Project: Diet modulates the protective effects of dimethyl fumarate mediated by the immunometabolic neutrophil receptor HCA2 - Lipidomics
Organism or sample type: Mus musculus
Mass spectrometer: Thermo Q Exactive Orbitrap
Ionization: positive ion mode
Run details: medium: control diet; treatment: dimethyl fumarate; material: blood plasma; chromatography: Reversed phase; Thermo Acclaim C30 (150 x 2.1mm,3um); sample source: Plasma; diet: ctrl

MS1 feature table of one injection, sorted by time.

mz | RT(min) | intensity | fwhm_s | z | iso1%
766.6566 | 15.42 | 6.6e6 | 13 | 1 | 51
758.6071 | 15.42 | 6.5e6 | 12 | 1 | 47
784.6677 | 15.42 | 5.5e6 | 10 | 1 | 53
604.6032 | 15.42 | 2.9e6 | 10 | 1 | 40
617.5874 | 15.42 | 2.0e6 | 12 | 1 | 50
970.7272 | 15.42 | 1.8e6 | 13 | 1 | 58
780.5894 | 15.42 | 1.7e6 | 12 | 1 | 46
802.5717 | 15.42 | 1.1e6 | 12 | 1 | 45
642.5803 | 15.42 | 1.0e6 | 13 | 1 | 48
586.5927 | 15.42 | 4.5e5 | 13 | 1 | 47
938.5458 | 15.42 | 4.3e5 | 12 | 1 | 42
870.5582 | 15.42 | 4.2e5 | 14 | 1 | 50
602.5879 | 15.42 | 3.8e5 | 10 | 1 | 36
874.6324 | 15.42 | 3.5e5 | 10 | - | -
1010.6119 | 15.42 | 2.6e5 | 10 | 1 | 53
807.6169 | 15.42 | 2.3e5 | 12 | - | -
620.5979 | 15.42 | 2.3e5 | 10 | - | -
866.6638 | 15.46 | 4.2e6 | 16 | 1 | 57
888.6453 | 15.46 | 7.4e5 | 14 | 1 | 59
654.6401 | 15.46 | 6.0e5 | 12 | 1 | 39
1620.3322 | 15.46 | 6.0e5 | 13 | 1 | 78
669.6203 | 15.46 | 4.4e5 | 14 | 1 | 53
992.7089 | 15.46 | 2.9e5 | 11 | - | -
956.6338 | 15.46 | 2.1e5 | 18 | 1 | 58
906.2601 | 15.52 | 4.6e6 | 12 | 1 | 85
868.6788 | 15.52 | 3.1e6 | 19 | 1 | 49
971.6433 | 15.52 | 1.1e6 | 19 | 1 | 61
1039.6307 | 15.52 | 7.7e5 | 19 | 1 | 53
890.6608 | 15.52 | 5.2e5 | 15 | - | -
631.5278 | 15.52 | 4.6e5 | 14 | 1 | 42
893.6259 | 15.52 | 3.8e5 | 17 | - | -
1175.6059 | 15.52 | 3.4e5 | 19 | 1 | 62
695.5592 | 15.52 | 2.7e5 | 14 | 1 | 51
851.6387 | 15.52 | 2.5e5 | 16 | - | -
562.5200 | 15.52 | 2.4e5 | 9 | - | -
1121.6360 | 15.52 | 2.3e5 | 31 | 1 | 60
820.6213 | 15.52 | 2.1e5 | 15 | 1 | 46
903.6551 | 15.57 | 3.1e6 | 19 | 1 | 52
1107.6184 | 15.57 | 5.0e5 | 19 | 1 | 75
657.5433 | 15.57 | 4.6e5 | 12 | 1 | 39
864.6847 | 15.57 | 4.0e5 | 21 | 1 | 52
813.7654 | 15.57 | 3.8e5 | 17 | 1 | 50
920.6448 | 15.57 | 3.1e5 | 19 | 1 | 52
1053.6475 | 15.57 | 2.3e5 | 31 | 1 | 58
1243.5921 | 15.57 | 2.0e5 | 13 | 1 | 51
826.6689 | 15.62 | 2.1e6 | 20 | 1 | 41
900.6850 | 15.62 | 6.5e5 | 19 | 1 | 53
685.4371 | 15.62 | 2.4e5 | 40 | 1 | 48
759.6446 | 15.62 | 1.9e5 | 40 | - | -
935.7322 | 15.64 | 2.2e6 | 13 | 1 | 63
750.4086 | 15.64 | 3.9e5 | 15 | 1 | 41
1079.9000 | 15.64 | 3.6e5 | 8 | 1 | 93
930.7773 | 15.64 | 3.5e5 | 13 | 1 | 60
1498.9383 | 15.66 | 8.0e5 | 11 | 1 | 87
1520.9197 | 15.66 | 5.2e5 | 11 | 1 | 85
1515.9652 | 15.66 | 4.2e5 | 11 | 1 | 80
794.6076 | 15.66 | 2.2e5 | 11 | 1 | 51
688.6227 | 15.69 | 2.1e6 | 15 | 1 | 44
666.6408 | 15.73 | 1.4e6 | 12 | 1 | 45
593.5994 | 15.73 | 1.1e6 | 11 | 1 | 43
864.6459 | 15.73 | 9.9e5 | 23 | 1 | 52
615.5810 | 15.73 | 6.0e5 | 11 | 1 | 39
946.7284 | 15.73 | 5.3e5 | 11 | 1 | 80
932.6347 | 15.73 | 3.1e5 | 18 | 1 | 60
827.7021 | 15.78 | 7.9e6 | 17 | 1 | 53
842.6643 | 15.78 | 6.5e6 | 18 | 1 | 52
789.6860 | 15.78 | 2.2e6 | 17 | 1 | 46
849.6839 | 15.78 | 1.9e6 | 17 | 1 | 50
832.6650 | 15.78 | 1.3e6 | 12 | 1 | 52
972.7440 | 15.78 | 9.3e5 | 12 | 1 | 66
784.6238 | 15.78 | 6.2e5 | 12 | 1 | 47
917.6724 | 15.78 | 5.9e5 | 15 | 1 | 53
811.6673 | 15.78 | 5.8e5 | 17 | 1 | 46
752.6209 | 15.78 | 4.7e5 | 11 | 1 | 64
792.6712 | 15.78 | 3.0e5 | 20 | 1 | 47
992.7634 | 15.78 | 2.7e5 | 11 | 1 | 54
627.5337 | 15.78 | 2.5e5 | 11 | 1 | 48
985.6596 | 15.78 | 2.4e5 | 33 | 1 | 60
1014.7452 | 15.78 | 2.1e5 | 11 | 1 | 54
630.6193 | 15.78 | 2.1e5 | 12 | - | -
656.5966 | 15.80 | 1.2e6 | 12 | 1 | 48
616.6044 | 15.80 | 4.1e5 | 10 | 1 | 48
634.6145 | 15.80 | 2.6e5 | 10 | 1 | 48
810.6865 | 15.80 | 2.3e5 | 8 | - | -
648.6296 | 15.80 | 2.2e5 | 19 | 1 | 48
858.6381 | 15.84 | 4.1e5 | 13 | 1 | 57
814.6400 | 15.84 | 1.9e5 | 25 | - | -
619.6028 | 15.87 | 5.1e5 | 12 | 1 | 42
705.5013 | 15.87 | 4.0e5 | 27 | 1 | 50
894.6982 | 15.87 | 2.6e5 | 24 | 1 | 61
727.4841 | 15.87 | 2.1e5 | 25 | 1 | 54
931.6816 | 15.87 | 1.9e5 | 15 | 1 | 59
662.6062 | 15.90 | 2.3e6 | 11 | 1 | 46
640.6244 | 15.90 | 1.9e6 | 11 | 1 | 48
808.6220 | 15.90 | 8.2e5 | 14 | 1 | 40
758.6420 | 15.90 | 3.6e5 | 40 | - | -
840.6825 | 15.90 | 3.4e5 | 20 | 1 | 39
622.6132 | 15.90 | 3.1e5 | 12 | - | -
876.7184 | 15.90 | 2.9e5 | 16 | - | -
933.7163 | 15.90 | 2.2e5 | 14 | - | -
